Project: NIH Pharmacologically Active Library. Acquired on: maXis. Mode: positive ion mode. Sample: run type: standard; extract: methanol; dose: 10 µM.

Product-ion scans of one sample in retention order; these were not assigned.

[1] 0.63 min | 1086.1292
TRACE [≤ 5 %]: 186.9111, 321.2287, 670.6167, 678.7589 | MINOR [5–25 %]: 119.8862, 123.0735, 148.0795, 150.1282, 164.9221, 166.1191, 567.6920, 621.7228, 654.8769, 671.6892, 747.6013, 776.1390, 798.0604, 882.0058, 921.9803, 924.5566, 943.5955, 944.9960, 1041.4567, 1064.9478 | MAJOR [25–60 %]: 122.0755 | DOMINANT [> 60 %]: 165.1122

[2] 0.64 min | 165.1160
MINOR [5–25 %]: 52.0261, 95.0569, 95.0724, 100.9314, 120.0561, 120.9453, 121.0810, 146.0711 | DOMINANT [> 60 %]: 122.0715

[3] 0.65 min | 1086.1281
TRACE [≤ 5 %]: 83.8709, 887.4333 | MINOR [5–25 %]: 66.9545, 83.0545, 98.9200, 123.0733, 123.8983, 156.0477, 159.0303, 165.0497, 166.1174, 171.0559, 451.7601, 633.6694, 669.6473, 756.0919, 767.7054, 793.0240, 815.1525, 874.6611, 881.7979, 986.9381, 1005.9806, 1023.9691, 1070.4419 | MAJOR [25–60 %]: 122.0698 | DOMINANT [> 60 %]: 165.1142

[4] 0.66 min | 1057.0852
MINOR [5–25 %]: 717.1968, 728.6968, 891.5527, 944.1691, 944.9338, 944.9949, 953.6290 | MAJOR [25–60 %]: 531.9803, 617.8919, 762.6459, 782.2716, 823.5498, 871.9673, 935.6876, 942.2804, 945.9619, 1037.6821 | DOMINANT [> 60 %]: 136.0742, 943.9838

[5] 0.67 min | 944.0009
MINOR [5–25 %]: 223.9635, 442.7863, 476.7200, 487.1273, 652.6677, 723.8322, 774.4315, 785.5484, 795.9751, 853.9775 | MAJOR [25–60 %]: 159.0254, 202.9833, 249.7572, 316.3919, 405.0067, 425.0594, 442.8869, 578.7847, 614.7891, 776.3380 | DOMINANT [> 60 %]: 944.0025

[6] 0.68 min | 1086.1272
TRACE [≤ 5 %]: 168.1091, 355.2216, 878.1671, 952.2224 | MINOR [5–25 %]: 113.0670, 122.0714, 125.9046, 134.1094, 148.0892, 149.0400, 389.9725, 393.4665, 486.5213, 502.4268, 552.8242, 616.8882, 622.2286, 868.0989, 886.6807, 913.9955, 924.5436, 952.2654, 989.5850, 1062.7073 | MAJOR [25–60 %]: 166.1147 | DOMINANT [> 60 %]: 165.1122

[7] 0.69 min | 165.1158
TRACE [≤ 5 %]: 117.0138 | MINOR [5–25 %]: 74.0941, 88.9488, 95.0619, 96.0530, 102.9509, 107.9786, 115.0500, 116.9062, 117.9198, 119.9383, 120.0495, 121.0820, 121.9915, 123.0004, 124.0024, 134.0702, 134.9173, 145.8162, 152.9381, 153.9044, 165.1136 | DOMINANT [> 60 %]: 122.0734

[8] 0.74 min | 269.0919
TRACE [≤ 5 %]: 139.0520, 226.1192 | MINOR [5–25 %]: 51.9730, 67.9484, 94.0371, 95.0494, 99.9043, 110.0358, 116.9321, 119.0356, 120.9431, 124.0446, 130.9795, 131.1550, 136.9780, 138.0541, 160.0536, 165.1111, 166.0844, 175.9952, 183.0159, 193.0031, 203.8974, 204.9104, 211.0324, 215.9820 | DOMINANT [> 60 %]: 137.0467

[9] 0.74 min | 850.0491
MINOR [5–25 %]: 292.0994, 293.9289, 437.8875, 501.0003, 541.9607, 663.2456, 675.9923, 692.0085, 694.9960, 745.0290, 790.4147 | MAJOR [25–60 %]: 257.1620, 280.8787, 292.0075, 346.3835, 388.0177, 409.0783, 411.0572, 486.1526, 486.2229, 543.9363, 570.7020, 669.4261, 671.5752, 691.4589, 810.0098, 810.9759 | DOMINANT [> 60 %]: 807.9974

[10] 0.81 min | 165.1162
TRACE [≤ 5 %]: 106.1376, 120.0538 | MINOR [5–25 %]: 79.9035, 83.9474, 106.9984, 108.0654, 112.8997, 121.0768, 123.0887, 131.0682, 133.0640, 135.0629, 165.1187 | MAJOR [25–60 %]: 95.0576, 148.0878 | DOMINANT [> 60 %]: 122.0725

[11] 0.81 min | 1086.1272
TRACE [≤ 5 %]: 86.9591, 110.9018, 110.9479, 148.0910, 165.0649, 165.1621, 166.2125, 167.1195, 169.0522, 180.9832, 340.0119, 425.8884, 672.3948, 710.7243, 724.1100, 771.6418, 787.6298, 798.7281, 814.6463, 894.8058, 923.0305, 984.7004 | MINOR [5–25 %]: 122.0705, 128.0350, 159.0302, 165.0087, 166.1124 | DOMINANT [> 60 %]: 165.1135

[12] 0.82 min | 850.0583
MINOR [5–25 %]: 320.9285, 409.6739, 447.4342, 471.9515, 546.0452, 563.9604, 566.7003, 591.9636, 592.7822, 623.7829, 683.0891, 705.7984, 710.0718, 807.5836, 810.0005, 811.6384, 813.2154, 814.4759, 848.0314 | MAJOR [25–60 %]: 348.8991, 528.8996, 598.3192, 607.9728, 655.9661, 662.7889, 676.9752, 808.9980 | DOMINANT [> 60 %]: 807.9994

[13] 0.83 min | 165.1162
TRACE [≤ 5 %]: 81.9139 | MINOR [5–25 %]: 47.9297, 60.0623, 60.8919, 78.0622, 81.9013, 84.1189, 85.9376, 93.0572, 95.0590, 108.0551, 119.0181, 120.0531, 120.8489, 123.0766, 123.9758, 124.0799, 133.9642 | MAJOR [25–60 %]: 96.0552, 148.0906 | DOMINANT [> 60 %]: 122.0719

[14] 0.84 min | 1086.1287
TRACE [≤ 5 %]: 80.0388, 93.9444, 165.0036, 171.0610, 286.8910, 323.1000, 329.2429, 399.2512, 552.4915, 664.9786, 665.8257, 690.1139, 745.9358, 746.6970, 804.0300, 832.4089, 892.2002, 899.9214, 915.8550, 962.5798 | MINOR [5–25 %]: 104.8864, 108.0262, 122.0702, 148.0889, 166.1162, 655.0031, 833.2877 | DOMINANT [> 60 %]: 165.1134

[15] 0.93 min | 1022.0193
MINOR [5–25 %]: 232.9454, 380.4489, 433.1852, 540.0020, 561.7599, 565.7104, 595.1881, 649.2141, 675.5983, 726.6346, 749.7728, 850.5776, 902.9149, 939.7033, 943.4897, 943.5815, 944.0767, 946.0040 | MAJOR [25–60 %]: 436.0273, 438.8329, 534.9679, 627.7559, 630.7864, 672.7406, 722.4667, 906.5008, 945.0140 | DOMINANT [> 60 %]: 943.9944

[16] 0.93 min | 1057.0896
TRACE [≤ 5 %]: 738.6992 | MINOR [5–25 %]: 134.9981, 203.0257, 473.5050, 515.1578, 522.7976, 526.8693, 669.4202, 685.7601, 709.8225, 771.6197, 830.4460, 850.6298, 881.5609, 927.9105, 942.5730, 943.1536, 944.9766, 945.0922, 945.2757, 1011.8908 | MAJOR [25–60 %]: 76.0236, 136.0686 | DOMINANT [> 60 %]: 943.9950

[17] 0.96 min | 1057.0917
TRACE [≤ 5 %]: 310.8192, 524.9818 | MINOR [5–25 %]: 510.8256, 608.6745, 651.3913, 747.0012, 778.8789, 800.6077, 819.8350, 921.9723, 945.0078, 945.9670, 946.5977, 1011.4537, 1012.0362 | MAJOR [25–60 %]: 133.1476, 459.1887, 710.7453, 923.9797, 943.9919 | DOMINANT [> 60 %]: 136.0752

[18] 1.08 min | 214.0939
MAJOR [25–60 %]: 64.0743, 146.0880, 166.0817, 185.9190 | DOMINANT [> 60 %]: 136.0795

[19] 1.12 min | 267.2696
MAJOR [25–60 %]: 137.0387, 168.9645, 172.9066, 183.9138, 195.0882, 226.8441 | DOMINANT [> 60 %]: 156.9766

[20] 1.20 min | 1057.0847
MINOR [5–25 %]: 139.0542, 140.0605, 154.0921, 476.1289, 514.1285, 568.1559, 670.9249, 703.3314, 718.3322, 753.8604, 755.5937, 760.7670, 789.7427, 831.8062, 855.0067, 880.6454, 930.2889, 944.0770, 944.5418, 945.0154, 945.1353, 949.4171, 995.9682, 1011.9734 | MAJOR [25–60 %]: 659.3145, 943.9916 | DOMINANT [> 60 %]: 136.0748

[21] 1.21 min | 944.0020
MINOR [5–25 %]: 462.7355, 628.3345, 775.6276, 914.9216 | MAJOR [25–60 %]: 132.9892, 516.9301, 526.7597, 540.9598, 559.5215, 647.4101, 663.0143, 687.9614, 744.3602, 776.6146, 913.3165, 922.3353, 922.9700 | DOMINANT [> 60 %]: 327.2308, 528.8081, 596.8013, 655.7521, 744.9304, 770.7852, 851.3789, 939.8438

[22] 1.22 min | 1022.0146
MINOR [5–25 %]: 498.4860, 511.7934, 526.1523, 633.7542, 700.6999, 746.8710, 870.0402, 896.7955, 929.0811, 932.4146, 943.5938, 944.0891, 944.9688, 945.4319, 945.6981, 945.7654 | MAJOR [25–60 %]: 101.0073, 476.9934, 541.9370, 712.6039, 725.9428, 839.3541, 945.0060 | DOMINANT [> 60 %]: 943.9974

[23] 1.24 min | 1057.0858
TRACE [≤ 5 %]: 557.4802 | MINOR [5–25 %]: 556.2028, 668.7458, 692.7724, 742.7483, 746.2618, 769.0234, 872.7897, 883.9380, 887.1541, 914.8914, 921.9484, 922.0511, 930.5193, 931.1994, 936.1741, 944.1685, 944.9726 | MAJOR [25–60 %]: 79.9213, 115.0906, 136.0796, 139.0518, 208.1192, 536.7371, 591.6779 | DOMINANT [> 60 %]: 943.9983

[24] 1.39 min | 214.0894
MAJOR [25–60 %]: 138.9627, 159.0002, 174.9854, 175.9767, 184.9650 | DOMINANT [> 60 %]: 136.0743

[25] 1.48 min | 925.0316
TRACE [≤ 5 %]: 196.9661, 247.9295, 320.9465, 321.9318, 339.9448, 342.9193, 361.9375, 399.3309, 433.9338, 451.9852, 453.9386, 543.9585, 545.9513, 563.9607, 657.9763, 678.9729, 679.0277, 790.9997, 920.3663, 922.1703, 923.1240 | MINOR [5–25 %]: 565.9639, 677.9709, 789.9899 | MAJOR [25–60 %]: 923.0090 | DOMINANT [> 60 %]: 922.0115

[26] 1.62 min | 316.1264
MINOR [5–25 %]: 95.0840, 126.0095, 156.0103, 165.0240, 209.1196, 263.0582, 273.0813, 313.0303, 314.2887 | MAJOR [25–60 %]: 105.0434, 105.0720, 107.0458, 114.0084, 123.0843, 129.0640, 132.9616, 146.1889, 153.0488, 190.9458, 194.1022, 196.0870, 204.0820, 216.0520, 262.0456, 262.0681 | DOMINANT [> 60 %]: 260.0577

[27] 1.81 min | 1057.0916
MINOR [5–25 %]: 505.8179, 690.7568, 693.9776, 698.5939, 767.6937, 790.1115, 804.9216, 946.0178, 966.0776, 1001.5405, 1039.9584 | MAJOR [25–60 %]: 132.9915, 133.9802, 136.0663, 944.0319, 945.0044 | DOMINANT [> 60 %]: 943.9659

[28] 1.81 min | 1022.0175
TRACE [≤ 5 %]: 169.0625 | MINOR [5–25 %]: 171.0636, 283.2148, 389.8188, 558.0065, 624.6230, 689.5961, 707.6659, 718.3852, 752.1069, 796.6312, 922.0026, 927.4193, 939.6970, 944.3029, 944.9683, 945.6305, 945.7712, 946.1447, 947.3633 | MAJOR [25–60 %]: 528.3458, 895.1634 | DOMINANT [> 60 %]: 943.9917

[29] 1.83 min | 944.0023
TRACE [≤ 5 %]: 392.0304, 488.8767 | MINOR [5–25 %]: 250.1850, 292.0481, 324.9020, 345.8684, 386.4663, 411.4886, 521.0107, 555.2643, 648.6007, 655.3647, 657.7463, 677.9542, 678.9651, 698.5941, 714.4593, 714.6029, 778.2183, 853.9825, 933.7946 | MAJOR [25–60 %]: 460.4734, 507.4935 | DOMINANT [> 60 %]: 943.9909

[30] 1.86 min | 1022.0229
TRACE [≤ 5 %]: 343.2601 | MINOR [5–25 %]: 699.7097, 714.7944, 783.6801, 873.0367, 926.5894, 937.8739, 942.2125, 946.1020, 950.1590, 953.1798, 978.5831 | MAJOR [25–60 %]: 132.9915, 193.0748, 667.7426, 733.6690, 795.0256, 859.0559, 860.5616, 869.7818, 869.8699, 878.6146, 944.9962, 983.9947 | DOMINANT [> 60 %]: 943.9838
